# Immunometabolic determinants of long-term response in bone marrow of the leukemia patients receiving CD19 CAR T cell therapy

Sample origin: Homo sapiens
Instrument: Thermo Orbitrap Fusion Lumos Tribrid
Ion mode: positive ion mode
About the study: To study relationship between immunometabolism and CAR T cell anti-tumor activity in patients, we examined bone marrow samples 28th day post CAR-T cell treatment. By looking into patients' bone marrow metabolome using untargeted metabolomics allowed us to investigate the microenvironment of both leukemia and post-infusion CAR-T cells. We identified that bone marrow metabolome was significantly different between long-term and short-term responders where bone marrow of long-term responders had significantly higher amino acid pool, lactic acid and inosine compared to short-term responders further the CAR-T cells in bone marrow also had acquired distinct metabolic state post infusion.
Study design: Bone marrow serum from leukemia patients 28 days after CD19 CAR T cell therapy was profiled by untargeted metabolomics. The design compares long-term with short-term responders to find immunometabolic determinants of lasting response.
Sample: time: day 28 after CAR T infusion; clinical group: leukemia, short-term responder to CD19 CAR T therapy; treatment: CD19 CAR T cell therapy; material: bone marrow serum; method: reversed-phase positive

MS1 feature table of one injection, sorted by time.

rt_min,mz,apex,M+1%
7.16,139.988,7.3e5,-
7.18,302.103,1.0e6,-
7.20,416.316,1.1e6,-
7.21,474.327,1.9e6,25
7.22,113.964,1.9e6,-
7.22,1260.476,1.3e6,-
7.23,638.725,5.3e6,63
7.23,650.715,3.4e6,65
7.23,646.711,2.8e6,60
7.23,646.208,2.0e6,-
7.23,630.738,1.3e6,77
7.23,148.086,8.6e5,-
7.23,887.653,7.3e5,-
7.23,271.172,7.2e5,-
7.24,386.062,1.0e6,-
7.25,147.079,4.9e6,-
7.25,188.082,3.7e6,-
7.25,174.022,3.5e6,-
7.25,133.076,3.1e6,-
7.25,407.545,3.0e6,-
7.25,408.545,2.9e6,-
7.25,273.033,2.8e6,-
7.25,1016.209,2.7e6,-
7.25,146.071,2.7e6,-
7.25,292.015,2.7e6,-
7.25,361.992,2.7e6,-
7.25,391.570,2.6e6,57
7.25,148.087,2.3e6,-
7.25,194.038,1.8e6,-
7.25,560.023,1.8e6,-
7.25,813.075,1.8e6,-
7.25,370.987,1.7e6,-
7.25,599.007,1.7e6,-
7.25,563.031,1.6e6,-
7.25,561.030,1.6e6,-
7.25,361.220,1.5e6,-
7.25,409.544,1.5e6,-
7.25,195.519,1.5e6,-
7.25,551.076,1.3e6,-
7.25,187.533,1.2e6,-
7.25,189.090,1.1e6,-
7.25,595.999,1.1e6,-
7.25,545.059,1.0e6,-
7.25,179.545,9.6e5,-
7.25,196.539,9.6e5,-
7.25,282.038,9.6e5,-
7.25,196.520,9.6e5,-
7.25,112.915,9.4e5,-
7.25,1016.277,9.1e5,-
7.25,398.981,8.7e5,-
7.25,257.051,7.3e5,-
7.25,589.045,7.1e5,-
7.25,281.019,7.0e5,-
7.26,178.288,2.3e6,-
7.26,299.117,1.1e6,-
7.26,217.105,1.0e6,-
7.26,601.004,9.6e5,-
7.26,339.238,8.3e5,-
7.26,144.175,8.1e5,-
7.26,119.060,7.3e5,-
7.26,333.997,6.9e5,-
7.27,176.025,1.0e6,-
7.27,356.264,7.3e5,-
7.27,279.120,6.9e5,-
7.28,518.353,1.7e6,23
7.28,274.165,8.8e5,-
7.30,587.286,1.6e6,-
7.31,301.119,1.2e6,-
7.31,302.102,1.2e6,-
7.31,400.291,1.1e6,19
7.31,111.020,9.6e5,-
7.31,562.379,7.6e5,34
7.32,808.048,4.2e6,108
7.32,393.083,2.2e6,20
7.37,152.071,2.1e6,-
7.38,368.088,5.5e6,-
7.38,406.065,5.2e6,-
7.38,185.115,3.2e6,-
7.38,107.070,1.1e6,-
7.39,318.052,5.2e6,-
7.39,404.003,1.4e6,-
7.39,188.025,9.8e5,-
7.40,763.203,1.9e6,-
7.40,444.317,1.6e6,-
7.40,803.424,1.1e6,-
7.41,763.254,2.1e6,-
7.41,847.891,1.9e6,-
7.41,727.051,1.3e6,-
7.41,847.948,1.2e6,-
7.42,803.476,1.1e6,-
7.42,953.688,9.0e5,-
7.43,333.145,3.1e6,-
7.44,803.317,1.6e6,-
7.45,722.293,4.0e6,-
7.46,836.233,5.8e6,-
7.46,1134.312,5.6e6,-
7.46,992.273,5.5e6,192
7.46,178.290,4.8e6,-
7.46,882.077,4.7e6,-
7.46,1133.954,4.5e6,-
